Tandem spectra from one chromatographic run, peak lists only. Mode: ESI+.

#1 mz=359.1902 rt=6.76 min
105.0010/3, 110.9759/4, 111.9811/3, 115.9794/4
146.9951/4, 148.0044/4, 165.0102/5, 183.0350/4
184.0405/3, 201.0441/7, 236.0723/5, 247.0648/6
254.0839/7, 265.0753/6, 341.1800/92, 342.1848/19
343.1852/3, 359.1897/100

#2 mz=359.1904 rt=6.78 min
97.9677/6, 110.9758/5, 115.9760/4, 128.9867/8
141.0221/3, 148.0033/3, 165.0090/5, 183.0321/5
185.0495/3, 201.0428/8, 203.0568/4, 247.0661/7
254.0838/6, 262.9150/3, 265.0735/9, 341.1795/90
342.1837/16, 359.1905/100

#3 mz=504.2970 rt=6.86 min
102.0920/10, 283.2643/100, 284.2683/22, 285.2706/2
380.3141/7, 504.2974/31

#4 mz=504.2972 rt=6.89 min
102.0918/10, 283.2646/100, 284.2678/21, 285.2713/3
380.3146/5, 504.2971/21

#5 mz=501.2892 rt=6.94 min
102.0923/10, 283.2642/100, 284.2675/14, 380.3145/5

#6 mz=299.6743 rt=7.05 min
104.1078/54, 112.9913/24, 118.9224/12, 125.0006/27
131.0016/32, 136.9322/61, 149.0138/20, 154.9420/85
172.9530/76, 180.9583/18, 184.0742/100, 190.9638/68
192.9577/16, 198.9674/24, 210.9682/33, 216.9801/25
228.9790/71, 246.9909/23

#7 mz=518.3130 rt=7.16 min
102.0923/15, 132.1038/4, 184.0741/5, 297.2794/100
298.2833/22, 299.2850/4, 394.3273/11, 402.8494/5
426.8311/4, 436.3441/13, 437.3499/5, 518.3149/29

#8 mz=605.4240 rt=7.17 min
104.1082/3, 184.0742/41, 185.0784/3, 297.2825/2
309.2831/2, 311.2944/7, 341.3062/3, 342.3182/3
464.3063/2, 465.3690/2, 473.3031/3, 477.2298/2
478.2318/2, 488.8116/3, 495.2357/2, 506.2951/2
526.2726/3, 605.4219/100

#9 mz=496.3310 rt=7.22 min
132.0993/2, 164.1296/2, 184.0746/6, 230.0709/2
244.0861/2, 283.2654/12, 284.2695/3, 297.2803/100
298.2834/22, 299.2855/4, 496.3340/6

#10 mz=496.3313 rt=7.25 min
164.1281/3, 184.0734/3, 244.0863/3, 283.2644/32
284.2695/7, 297.2799/100, 298.2836/23, 299.2867/2
416.3749/3, 496.3301/7

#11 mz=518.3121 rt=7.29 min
102.0925/3, 116.1076/16, 156.1054/3, 184.0772/5
220.0817/3, 236.0569/5, 283.2634/100, 284.2667/18
285.2718/3, 297.2784/23, 298.2819/5, 394.3292/11
518.3151/28

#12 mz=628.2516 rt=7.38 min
184.0738/9, 311.2964/100, 312.2985/25, 313.3015/3
341.2345/8, 359.2108/3, 359.2458/17, 424.3128/12
504.2127/6, 504.2671/49, 505.2717/15, 506.2642/6
522.2748/14, 523.2817/5, 532.3319/17, 533.3383/5
548.2963/3, 628.2467/14

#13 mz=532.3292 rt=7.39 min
102.0911/9, 210.9599/8, 228.9675/8, 246.9802/12
311.2961/100, 312.2992/26, 313.2061/13, 313.3055/4
331.2167/26, 332.2170/4, 349.2271/4, 369.2295/4
387.2415/5, 408.3536/7, 449.1899/10, 467.2022/16
485.2090/4, 532.3285/33

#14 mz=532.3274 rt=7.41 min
102.0909/10, 131.0036/3, 222.0413/4, 228.9697/6
246.9790/12, 311.2956/100, 312.2990/17, 313.2099/10
313.3001/3, 331.2161/25, 332.2214/6, 349.2242/3
387.2390/3, 408.3463/7, 449.1891/10, 450.1895/4
467.1998/15, 532.3281/31

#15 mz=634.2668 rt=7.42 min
142.9390/5, 184.0735/14, 204.0310/12, 244.0224/3
311.2960/100, 312.2982/26, 313.3038/3, 368.3558/14
369.3561/4, 510.2836/44, 511.2873/11, 512.2833/4
634.2675/49

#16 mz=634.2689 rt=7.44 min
142.9391/5, 184.0746/11, 204.0314/16, 311.2957/100
312.2980/27, 313.3013/4, 368.3523/17, 369.3571/3
510.2848/45, 511.2868/10, 512.2885/3, 634.2668/48

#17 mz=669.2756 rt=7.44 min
184.0740/12, 283.2631/9, 311.2953/100, 312.3011/26
341.2367/5, 359.2474/9, 424.3104/5, 489.3568/6
504.2675/47, 505.2703/16, 506.2685/4, 522.2772/16
523.2797/4, 628.2497/25, 629.2510/8, 630.2496/4
646.2619/12, 647.2639/3

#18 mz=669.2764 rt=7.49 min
184.0738/3, 283.2636/6, 311.2956/100, 312.2989/23
313.3006/3, 341.2385/4, 359.2481/8, 424.3091/7
489.3519/3, 504.2666/49, 505.2705/14, 506.2661/4
522.2777/14, 523.2833/3, 628.2510/24, 629.2546/8
646.2598/11, 647.2689/4

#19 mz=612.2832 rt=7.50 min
102.0919/10, 311.2950/67, 312.2985/17, 313.3018/2
408.3433/8, 532.3285/100, 533.3315/31, 534.2791/6
534.3284/9

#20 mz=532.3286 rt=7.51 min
102.0918/10, 311.2957/100, 312.2990/22, 313.3015/2
408.3451/6, 532.3287/33

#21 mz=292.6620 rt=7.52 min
102.0918/7, 109.9914/8, 128.0029/12, 128.0398/5
144.0347/5, 146.0144/12, 146.0480/15, 150.0423/4
156.0349/13, 158.0497/29, 162.0416/4, 164.0252/5
164.0632/8, 174.0447/46, 176.0602/100, 177.0615/4
192.0551/39, 194.0709/59

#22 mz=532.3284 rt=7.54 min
102.0918/11, 311.2957/100, 312.2991/21, 313.3034/2
408.3459/7, 532.3291/29

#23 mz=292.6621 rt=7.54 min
102.0906/6, 109.9912/8, 126.0222/5, 128.0018/13
144.0343/6, 146.0138/15, 146.0514/25, 146.1228/9
156.0350/16, 158.0504/32, 162.0444/7, 164.0169/6
164.0610/18, 174.0443/45, 176.0606/100, 177.0598/6
192.0549/44, 194.0705/75

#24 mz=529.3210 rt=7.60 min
102.0919/11, 311.2957/100, 312.2993/15, 408.3451/6

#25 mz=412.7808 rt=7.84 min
86.0968/15, 163.0172/18, 180.9545/9, 181.0254/9
184.0730/12, 198.9698/10, 216.9778/10, 311.2947/100
312.2997/29, 319.1919/14, 331.2161/19, 337.2061/63
339.2216/15, 345.2108/12, 355.2167/10, 357.2321/15
359.2504/8, 371.2697/11

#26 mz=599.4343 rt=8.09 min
319.1950/18, 320.1986/3, 337.2059/100, 338.2091/17
355.2154/15, 356.2203/4

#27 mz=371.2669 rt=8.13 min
86.0950/3, 154.9422/7, 162.9481/5, 163.0155/3
172.9502/4, 180.9597/9, 184.0734/3, 198.9668/12
216.9793/10, 264.2668/9, 265.2718/3, 311.2956/100
312.2983/20, 313.3042/6, 362.2619/6, 369.2955/15

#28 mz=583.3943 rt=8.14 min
163.0167/1, 164.9200/1, 184.0717/2, 255.2347/5
311.2964/3, 504.3326/1, 506.3516/2, 519.2661/2
558.0148/2, 583.3945/100

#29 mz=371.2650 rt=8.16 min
79.0552/2, 162.9472/4, 180.9592/7, 184.0733/4
190.9700/3, 198.9685/13, 216.9813/12, 234.9854/2
258.0447/5, 264.2691/9, 311.2951/100, 312.2984/20
362.2640/10, 362.7750/3, 369.2985/6, 371.2694/5

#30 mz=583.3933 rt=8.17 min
184.0760/6, 255.2350/4, 283.2668/3, 478.3176/2
519.2574/3, 558.0178/3, 583.3942/100

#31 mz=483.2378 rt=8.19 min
142.9390/100, 144.9376/5, 160.9482/6, 184.0764/7
438.8222/3, 483.2364/98

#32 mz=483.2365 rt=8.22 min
142.9392/85, 144.9334/3, 160.9494/5, 184.0674/2
341.3000/3, 483.2369/100

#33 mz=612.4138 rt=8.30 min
244.9043/2, 255.2336/2, 283.2651/3, 610.5787/2
612.4135/100

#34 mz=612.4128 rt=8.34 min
184.0736/2, 244.9022/3, 255.2351/2, 283.2640/3
311.3010/2, 326.3069/2, 331.2150/2, 610.3799/1
610.5781/1, 612.4149/100

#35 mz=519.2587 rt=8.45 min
228.9684/6, 246.9804/6, 264.2660/4, 331.2124/5
341.2377/8, 359.2480/14, 360.2536/4, 371.2657/4
377.2579/3, 380.2645/4, 477.2208/5, 516.3932/26
517.3978/13, 519.2593/100

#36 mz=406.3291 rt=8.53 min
125.0014/5, 184.0728/8, 321.2087/16, 337.1081/9
339.2194/100, 340.2258/18, 357.2325/28, 358.2339/11
360.3203/7

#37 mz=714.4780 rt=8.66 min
184.0720/24, 185.0775/3, 226.9476/3, 575.4960/19
576.5056/9, 577.5225/3, 714.4811/100

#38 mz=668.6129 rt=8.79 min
283.2617/97, 284.2660/20, 311.2935/100, 312.2969/23
313.2993/2, 668.6144/39

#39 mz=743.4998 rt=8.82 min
86.0967/2, 124.9995/2, 146.9829/2, 164.0089/2
184.0725/100, 185.0773/4, 601.5153/15, 602.5209/5
603.5229/2, 605.4849/2, 605.5441/4, 683.4918/2
703.4689/3, 743.4993/21

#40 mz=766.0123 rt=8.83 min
146.9823/3, 164.0078/3, 184.0725/100, 185.0758/9
563.5396/2, 577.5152/2, 625.5139/3, 627.5298/2
709.5124/3, 762.5919/2, 763.6047/3, 766.0125/22

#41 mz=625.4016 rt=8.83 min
393.9681/2, 455.9838/2, 475.9891/2, 477.9858/4
540.0022/11, 541.0028/3, 558.0095/4, 622.0243/100
623.0263/24, 625.4045/4

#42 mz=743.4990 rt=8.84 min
146.9799/2, 164.0097/2, 184.0725/100, 185.0743/5
279.2695/2, 601.5134/13, 602.5174/6, 605.5479/4
703.4606/2, 743.4968/30

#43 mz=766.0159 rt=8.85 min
146.9809/4, 164.0068/4, 184.0727/100, 185.0768/10
625.5110/3, 627.5263/3, 709.5093/3, 762.5905/3
763.5911/3, 764.5109/3, 766.0129/16

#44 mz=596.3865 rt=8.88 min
184.0731/8, 596.3871/100

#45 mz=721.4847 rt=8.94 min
86.0956/4, 107.0831/3, 131.0828/3, 184.0729/100
185.0741/6, 279.2618/2, 361.2702/18, 362.2659/2
364.2600/6, 490.8032/2, 542.4867/5, 577.4940/2
578.5104/2, 666.4808/6, 718.4657/4, 718.5760/3
719.4888/3, 721.4841/90

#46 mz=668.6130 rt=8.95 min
283.2617/100, 284.2646/20, 311.2923/99, 312.2960/23
313.3012/3, 665.4900/12, 666.4922/6, 668.6132/43

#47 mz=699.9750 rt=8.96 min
117.0907/2, 184.0726/22, 226.9517/1, 283.2573/2
313.2670/2, 329.2437/1, 339.2892/2, 696.4579/2
697.4683/2, 698.1137/3, 698.4303/3, 699.9713/100

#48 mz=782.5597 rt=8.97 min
86.0964/3, 146.9816/16, 184.0727/100, 185.0763/5
577.5104/2, 579.5280/2, 597.4485/2, 597.4736/2
599.4970/4, 601.5085/2, 721.4634/2, 723.4843/5
724.4937/2, 725.4997/3, 779.5082/4, 780.0107/4
780.5347/4, 782.5620/14

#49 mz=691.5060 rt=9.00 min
175.1333/2, 184.0724/7, 226.9558/2, 309.2776/4
310.2772/2, 311.2922/6, 331.2088/2, 353.2267/8
389.2488/4, 409.2510/3, 447.2902/2, 505.3365/4
563.3689/4, 688.4800/7, 688.7703/4, 689.1136/4
689.4877/20, 691.5048/100

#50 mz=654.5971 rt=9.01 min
114.0903/3, 132.1026/4, 255.2290/2, 269.2454/7
283.2614/100, 284.2639/21, 285.2663/2, 297.2741/10
311.2936/90, 312.2947/16, 313.3001/2, 370.3282/32
371.3312/8, 388.3393/3, 398.3586/32, 399.3610/9
651.4277/3, 654.5955/86

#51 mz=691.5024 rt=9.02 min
117.0900/3, 184.0742/6, 309.2688/2, 311.2898/3
351.2140/2, 353.2233/4, 389.2527/2, 390.2516/1
409.2526/3, 447.2903/3, 505.3398/5, 563.3560/1
621.4188/3, 688.4741/9, 689.4858/22, 691.5038/100

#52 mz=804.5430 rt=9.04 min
86.0961/4, 146.9810/24, 184.0723/100, 185.0750/5
313.2696/2, 599.4996/7, 600.5016/3, 621.4792/27
622.4828/11, 623.4879/4, 625.5098/3, 745.4700/21
746.4718/11, 747.4799/4, 804.5433/31

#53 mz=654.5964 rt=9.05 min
184.0740/3, 269.2457/7, 283.2609/100, 284.2646/14
297.2758/8, 298.2794/3, 311.2923/96, 312.2945/17
313.3018/4, 370.3300/28, 371.3306/8, 388.3394/3
398.3596/32, 399.3590/8, 416.3571/3, 620.9106/4
630.0820/3, 654.5964/88

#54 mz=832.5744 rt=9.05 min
146.9804/24, 184.0720/100, 185.0744/6, 645.4782/5
646.4825/7, 647.4971/5, 649.5115/15, 650.5140/6
651.5279/5, 770.4695/6, 771.4836/4, 773.5019/14
774.5043/6, 775.5082/5, 829.5512/7, 830.5496/14
831.0436/4, 832.5748/32

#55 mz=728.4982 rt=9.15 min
86.0967/3, 146.9820/17, 184.0718/57, 337.2710/5
339.2856/3, 362.2697/4, 523.4713/7, 542.4821/5
543.4991/5, 544.4940/3, 545.4520/8, 585.5131/8
666.4788/5, 668.4885/4, 669.4384/9, 670.4397/4
725.4865/4, 728.4941/100

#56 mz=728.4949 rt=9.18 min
86.0958/3, 124.9993/1, 146.9806/16, 184.0717/47
337.2733/2, 395.3091/3, 523.4662/5, 524.4689/2
544.4996/2, 545.4451/5, 585.5152/4, 586.5203/2
666.4791/2, 668.4919/3, 669.4381/6, 670.4437/3
725.5469/1, 728.4910/100

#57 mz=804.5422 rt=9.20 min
86.0955/9, 146.9805/63, 164.9904/5, 184.0715/95
185.0762/4, 313.2703/5, 489.2316/4, 599.4978/19
600.4996/8, 621.4774/90, 622.4807/41, 623.4835/10
745.4694/70, 746.4724/33, 747.4758/8, 801.5393/5
802.0359/6, 804.5418/100

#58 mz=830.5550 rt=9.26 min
86.0953/19, 146.9807/92, 164.9891/10, 184.0716/91
625.5147/17, 626.5146/9, 627.5274/14, 645.4785/10
647.4927/83, 648.4935/33, 649.5079/52, 650.5076/24
771.4847/66, 772.4864/35, 773.4977/54, 774.5015/19
828.5393/11, 830.5543/100

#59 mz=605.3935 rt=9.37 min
184.0686/5, 602.3798/4, 602.4650/13, 602.5316/6
603.3862/5, 603.4483/8, 605.3904/100

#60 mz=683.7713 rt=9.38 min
283.2588/38, 297.2755/53, 298.2771/6, 311.2928/65
312.2961/16, 683.7734/100

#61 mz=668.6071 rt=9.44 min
283.2594/100, 284.2620/21, 311.2900/98, 312.2928/19
313.2979/3, 668.6076/42

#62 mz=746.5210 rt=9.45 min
184.0712/100, 185.0741/7, 743.4935/2, 744.4781/2
744.5761/5

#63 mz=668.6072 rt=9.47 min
283.2596/99, 284.2630/21, 285.2656/2, 311.2899/100
312.2937/21, 313.2963/2, 668.6072/40

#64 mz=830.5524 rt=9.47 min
86.0954/8, 146.9800/64, 184.0712/33, 339.2861/5
489.2247/4, 625.5079/12, 626.5097/5, 627.5200/7
647.4893/55, 648.4911/23, 649.5048/33, 650.5101/15
771.4808/50, 772.4837/25, 773.4941/32, 774.4982/13
828.5480/4, 830.5505/100

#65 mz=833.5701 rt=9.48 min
86.0964/15, 146.9796/71, 184.0713/57, 625.5107/15
627.5263/9, 647.4899/54, 648.4924/31, 649.5056/47
650.5107/20, 771.4811/46, 772.4860/26, 773.4937/44
774.4984/16, 775.5018/9, 830.5527/100, 831.0539/28
831.5554/63, 833.5721/30

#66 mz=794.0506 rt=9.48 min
86.0953/6, 146.9798/24, 184.0709/100, 185.0754/15
186.0770/5, 599.4908/5, 605.5400/21, 606.5442/11
621.4786/8, 651.5225/15, 653.5339/8, 655.5590/6
723.4860/6, 745.4626/9, 754.5214/6, 780.5450/5
782.5538/9, 783.5548/8

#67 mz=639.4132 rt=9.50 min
184.0701/4, 255.2300/11, 283.2579/28, 284.2633/5
311.2899/17, 312.2909/5, 390.8413/6, 637.3904/4
639.4148/100

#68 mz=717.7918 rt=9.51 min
184.0699/54, 283.2583/6, 540.7668/5, 714.6212/5
715.4587/6, 715.4999/10, 717.7969/100

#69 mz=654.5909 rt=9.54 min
132.1003/5, 269.2455/8, 283.1986/4, 283.2592/100
284.2628/20, 297.2755/8, 311.2901/81, 312.2953/23
370.3252/33, 371.3307/8, 398.3557/37, 399.3591/7
654.5893/99

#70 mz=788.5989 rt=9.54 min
146.9796/5, 184.0701/100, 185.0735/8, 605.5370/6
785.4875/3, 785.5631/2, 786.5238/20, 787.0265/15
788.6002/7

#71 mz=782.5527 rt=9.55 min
86.0952/6, 146.9796/38, 164.9893/3, 184.0704/100
185.0735/5, 575.4919/6, 577.5051/7, 578.5134/2
597.4725/10, 598.4761/5, 599.4887/11, 600.4921/4
721.4647/11, 722.4683/5, 723.4780/11, 724.4844/4
780.5377/16, 782.5515/27

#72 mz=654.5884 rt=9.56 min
132.1003/5, 269.2430/4, 283.2585/100, 284.2635/25
285.2706/4, 297.2719/9, 309.2787/5, 311.2889/98
312.2924/21, 370.3241/39, 371.3222/5, 398.3563/40
399.3533/13, 654.5892/99

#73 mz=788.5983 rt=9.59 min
86.0952/2, 146.9797/5, 164.0053/2, 184.0704/100
185.0738/6, 605.5392/6, 606.5452/2, 649.5051/3
785.5640/2, 786.5255/38, 787.0270/37, 788.6010/7

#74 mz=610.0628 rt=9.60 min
283.2580/4, 284.2588/4, 311.2949/6, 326.3036/4
354.3268/4, 610.0621/100

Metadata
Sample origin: Mus musculus
Mass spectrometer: impact
Study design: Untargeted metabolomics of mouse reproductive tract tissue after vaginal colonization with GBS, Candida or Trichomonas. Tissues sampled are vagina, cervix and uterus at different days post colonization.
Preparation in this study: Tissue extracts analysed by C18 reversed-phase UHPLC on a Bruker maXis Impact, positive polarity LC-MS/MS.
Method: C18 RP-UHPLC positive maXis Impact
Treatment: Trichomonas colonization
Material: cervix
Tags: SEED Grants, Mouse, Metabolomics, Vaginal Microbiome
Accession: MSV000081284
